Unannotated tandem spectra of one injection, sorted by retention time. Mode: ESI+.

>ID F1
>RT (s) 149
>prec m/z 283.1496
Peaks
175.0179 | 15; 192.0371 | 15; 196.0375 | 15; 197.1035 | 18; 213.0757 | 16; 260.1025 | 17; 262.0867 | 16; 263.0865 | 20;
264.0817 | 15; 265.0852 | 17; 265.1400 | 27; 267.1989 | 24; 276.0847 | 16; 283.1498 | 100

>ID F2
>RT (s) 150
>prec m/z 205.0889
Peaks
126.0424 | 2; 139.0543 | 2; 141.0927 | 2; 145.1550 | 2; 161.0629 | 5; 162.0665 | 2; 174.0684 | 2; 183.0770 | 11;
188.0725 | 2; 190.1306 | 2; 193.0866 | 2; 194.0724 | 2; 196.0849 | 2; 205.0903 | 100

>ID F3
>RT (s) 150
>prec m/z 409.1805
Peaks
106.0265 | 6; 137.0632 | 5; 153.0871 | 5; 155.0659 | 5; 176.0858 | 6; 187.0313 | 6; 210.1356 | 5; 211.0965 | 5;
233.0881 | 5; 268.1172 | 6; 340.1576 | 5; 351.1897 | 6; 407.1855 | 38; 409.1834 | 100

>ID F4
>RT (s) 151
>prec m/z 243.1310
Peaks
76.0373 | 41; 86.1036 | 41; 105.0675 | 40; 132.1018 | 77; 150.1000 | 43; 154.0934 | 75; 161.1366 | 43; 164.0627 | 45;
177.0220 | 52; 179.0349 | 40; 197.1286 | 57; 207.1371 | 55; 208.1394 | 48; 225.1484 | 100

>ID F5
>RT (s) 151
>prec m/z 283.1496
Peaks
144.1115 | 10; 149.1004 | 10; 161.0583 | 16; 167.1541 | 9; 168.1384 | 16; 172.0709 | 9; 185.0740 | 11; 199.0726 | 11;
217.0480 | 9; 221.0747 | 9; 251.0838 | 21; 260.1089 | 12; 265.1432 | 9; 283.1507 | 100

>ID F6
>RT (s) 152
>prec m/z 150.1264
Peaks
79.0800 | 2; 104.0256 | 6; 119.0327 | 4; 122.0305 | 3; 123.0792 | 7; 128.0163 | 3; 129.0226 | 3; 132.0132 | 4;
133.0297 | 4; 133.0711 | 3; 135.0505 | 3; 135.1054 | 3; 140.0925 | 5; 150.1259 | 100

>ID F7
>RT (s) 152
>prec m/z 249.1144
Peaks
100.9930 | 9; 109.0978 | 8; 157.0249 | 9; 161.0684 | 8; 174.0753 | 9; 205.0879 | 9; 218.0899 | 7; 221.0717 | 7;
225.0846 | 8; 227.1052 | 30; 228.1015 | 8; 229.1035 | 8; 231.0537 | 9; 249.1167 | 100

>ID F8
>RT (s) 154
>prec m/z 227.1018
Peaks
124.9676 | 5; 126.0445 | 6; 151.1160 | 7; 153.0944 | 6; 160.0571 | 5; 161.0635 | 10; 167.0682 | 10; 189.0436 | 11;
196.0833 | 6; 205.0906 | 34; 208.0909 | 6; 219.0788 | 6; 225.0488 | 5; 227.1039 | 100

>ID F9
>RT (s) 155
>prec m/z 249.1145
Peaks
107.0866 | 8; 139.0720 | 8; 157.0832 | 10; 170.0042 | 8; 171.0189 | 8; 183.0770 | 14; 193.0561 | 8; 199.0782 | 8;
207.0529 | 12; 227.1013 | 18; 231.1262 | 8; 233.0679 | 15; 238.1009 | 8; 249.1168 | 100

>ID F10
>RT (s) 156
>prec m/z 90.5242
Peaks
79.0201 | 52; 87.0035 | 47; 88.0223 | 100

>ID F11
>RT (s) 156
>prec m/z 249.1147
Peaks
93.0723 | 7; 97.0227 | 6; 111.9602 | 6; 139.0768 | 6; 141.0506 | 10; 154.0638 | 7; 157.0852 | 6; 168.0714 | 7;
180.0776 | 6; 183.0746 | 6; 205.0887 | 11; 227.1050 | 13; 231.1246 | 9; 249.1154 | 100

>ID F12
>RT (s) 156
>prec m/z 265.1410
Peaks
97.1011 | 44; 110.1063 | 50; 111.0405 | 49; 147.0797 | 43; 155.0535 | 46; 174.1002 | 51; 175.1101 | 46; 190.0620 | 44;
200.0286 | 42; 205.0874 | 46; 207.1504 | 43; 233.1033 | 43; 238.0887 | 45; 265.1370 | 100

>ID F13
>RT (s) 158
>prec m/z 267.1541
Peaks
99.0425 | 13; 100.9851 | 12; 107.0496 | 13; 111.0818 | 12; 123.1125 | 13; 169.1362 | 13; 204.0741 | 14; 233.0609 | 14;
233.1278 | 13; 246.0372 | 12; 246.1465 | 14; 249.1113 | 23; 258.0526 | 13; 267.1557 | 100

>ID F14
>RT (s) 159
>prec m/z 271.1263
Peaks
111.0839 | 7; 177.0910 | 8; 182.0837 | 8; 195.0692 | 8; 201.0123 | 10; 203.0916 | 9; 211.1369 | 7; 227.1047 | 8;
229.2184 | 10; 237.1143 | 11; 249.1223 | 14; 250.0782 | 27; 251.1163 | 8; 271.1300 | 100

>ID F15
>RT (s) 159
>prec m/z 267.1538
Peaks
131.0826 | 23; 157.0650 | 23; 159.0316 | 23; 159.9516 | 22; 168.0818 | 24; 170.0641 | 24; 189.0538 | 23; 190.0567 | 24;
202.0436 | 23; 204.0760 | 25; 205.2016 | 25; 232.0594 | 21; 246.1091 | 21; 249.1128 | 100

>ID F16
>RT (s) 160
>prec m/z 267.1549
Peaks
120.0795 | 7; 149.0631 | 9; 151.0672 | 7; 189.0844 | 10; 198.0799 | 7; 201.0517 | 7; 204.1906 | 7; 233.1459 | 8;
235.1376 | 7; 248.0892 | 7; 249.1109 | 52; 250.1178 | 13; 252.0737 | 8; 267.1552 | 100

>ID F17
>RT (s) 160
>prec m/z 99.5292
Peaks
79.0144 | 46; 88.0219 | 100; 97.0246 | 46

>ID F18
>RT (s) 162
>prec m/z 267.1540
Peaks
98.9830 | 10; 129.0633 | 10; 151.0749 | 10; 170.0734 | 16; 181.0710 | 11; 181.0898 | 10; 187.0750 | 14; 203.0460 | 12;
219.0980 | 15; 231.1190 | 14; 237.1100 | 11; 249.1116 | 100; 250.1088 | 18; 267.1566 | 85

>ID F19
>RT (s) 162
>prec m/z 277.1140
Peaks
120.0795 | 100; 156.9526 | 30; 166.0867 | 78; 167.0974 | 43; 182.0593 | 26; 186.0907 | 27; 192.0950 | 28; 226.0351 | 30;
231.1122 | 48; 233.0698 | 28; 235.0967 | 42; 247.0463 | 34; 258.0843 | 32; 277.1152 | 83

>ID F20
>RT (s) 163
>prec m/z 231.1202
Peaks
85.1000 | 13; 111.0789 | 15; 121.0957 | 15; 138.0413 | 15; 151.0549 | 14; 157.0859 | 40; 170.1107 | 15; 177.0193 | 16;
192.0813 | 14; 195.1052 | 25; 204.1024 | 13; 213.1093 | 40; 223.0886 | 38; 231.1201 | 100

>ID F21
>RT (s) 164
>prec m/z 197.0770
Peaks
93.0686 | 5; 123.0816 | 4; 134.1018 | 4; 136.0285 | 4; 138.9502 | 5; 151.0649 | 4; 154.0417 | 4; 156.0764 | 4;
165.0484 | 4; 174.9654 | 5; 179.1017 | 4; 185.0715 | 4; 185.0986 | 4; 197.0781 | 100

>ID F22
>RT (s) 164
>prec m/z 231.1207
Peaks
139.0558 | 38; 141.0744 | 35; 144.1093 | 30; 146.1617 | 36; 153.0947 | 38; 160.0976 | 33; 163.0702 | 29; 184.1791 | 30;
194.0588 | 35; 195.1360 | 38; 208.1056 | 31; 213.1110 | 58; 221.1023 | 31; 231.1203 | 100

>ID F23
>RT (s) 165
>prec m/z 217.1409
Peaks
113.0941 | 18; 125.0324 | 20; 125.0961 | 26; 153.0897 | 23; 154.1307 | 18; 156.0565 | 19; 174.1371 | 19; 175.1050 | 17;
196.0859 | 37; 204.0817 | 17; 205.0933 | 19; 213.0448 | 17; 214.0475 | 20; 217.1416 | 100

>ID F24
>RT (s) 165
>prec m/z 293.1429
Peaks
125.1013 | 11; 153.0971 | 13; 161.0638 | 12; 189.0415 | 11; 206.0921 | 11; 214.1290 | 11; 215.0707 | 13; 219.0673 | 11;
225.1059 | 11; 233.0682 | 13; 259.3011 | 14; 277.0901 | 18; 277.1129 | 27; 293.1462 | 100

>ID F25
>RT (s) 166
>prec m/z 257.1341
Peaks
95.0820 | 12; 127.0500 | 11; 135.0137 | 12; 157.0502 | 10; 169.0380 | 10; 183.0491 | 11; 197.0791 | 16; 199.1010 | 10;
203.0605 | 11; 207.0504 | 10; 208.0769 | 12; 227.0990 | 10; 236.0796 | 10; 257.1353 | 100

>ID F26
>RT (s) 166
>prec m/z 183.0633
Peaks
95.0494 | 14; 113.0539 | 7; 116.9704 | 9; 119.0915 | 8; 123.0444 | 43; 123.0746 | 7; 124.0461 | 7; 125.0235 | 7;
140.0429 | 23; 141.9568 | 10; 142.0667 | 8; 155.0689 | 46; 167.0977 | 7; 183.0649 | 100

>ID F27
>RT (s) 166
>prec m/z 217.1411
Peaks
125.0947 | 75; 128.9911 | 37; 135.0854 | 37; 137.0686 | 37; 152.9519 | 43; 155.1083 | 40; 157.0651 | 43; 162.1237 | 39;
163.1516 | 49; 173.1432 | 42; 183.1031 | 58; 195.0554 | 41; 200.0992 | 36; 217.1440 | 100

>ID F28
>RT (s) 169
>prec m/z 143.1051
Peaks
80.0565 | 10; 81.0658 | 8; 83.0833 | 18; 97.0658 | 10; 97.1003 | 23; 99.0286 | 11; 102.0137 | 9; 107.0877 | 9;
119.0241 | 11; 125.0479 | 9; 125.0634 | 9; 125.0955 | 100; 125.9897 | 10; 143.1040 | 80

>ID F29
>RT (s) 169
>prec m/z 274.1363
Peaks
80.0529 | 24; 89.0590 | 32; 120.0817 | 22; 127.0746 | 26; 129.1028 | 24; 133.0842 | 28; 155.1025 | 37; 177.1105 | 70;
249.0809 | 22; 251.1173 | 26; 252.1528 | 26; 255.1216 | 22; 264.1692 | 24; 274.1382 | 100

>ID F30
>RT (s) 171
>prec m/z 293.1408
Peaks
109.1019 | 3; 155.1060 | 4; 166.0870 | 3; 183.0766 | 3; 189.0405 | 4; 227.1032 | 3; 233.0678 | 5; 240.1140 | 4;
249.1192 | 3; 250.1215 | 3; 271.1292 | 6; 275.1473 | 3; 277.1017 | 3; 293.1435 | 100

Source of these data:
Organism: Homo sapiens
Mass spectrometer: maXis
Sample: time: 4 months after first collection (Time2); method: maXis Impact, ESI positive; extract: ethanol-water (1:1); material: hand skin swab
Dataset: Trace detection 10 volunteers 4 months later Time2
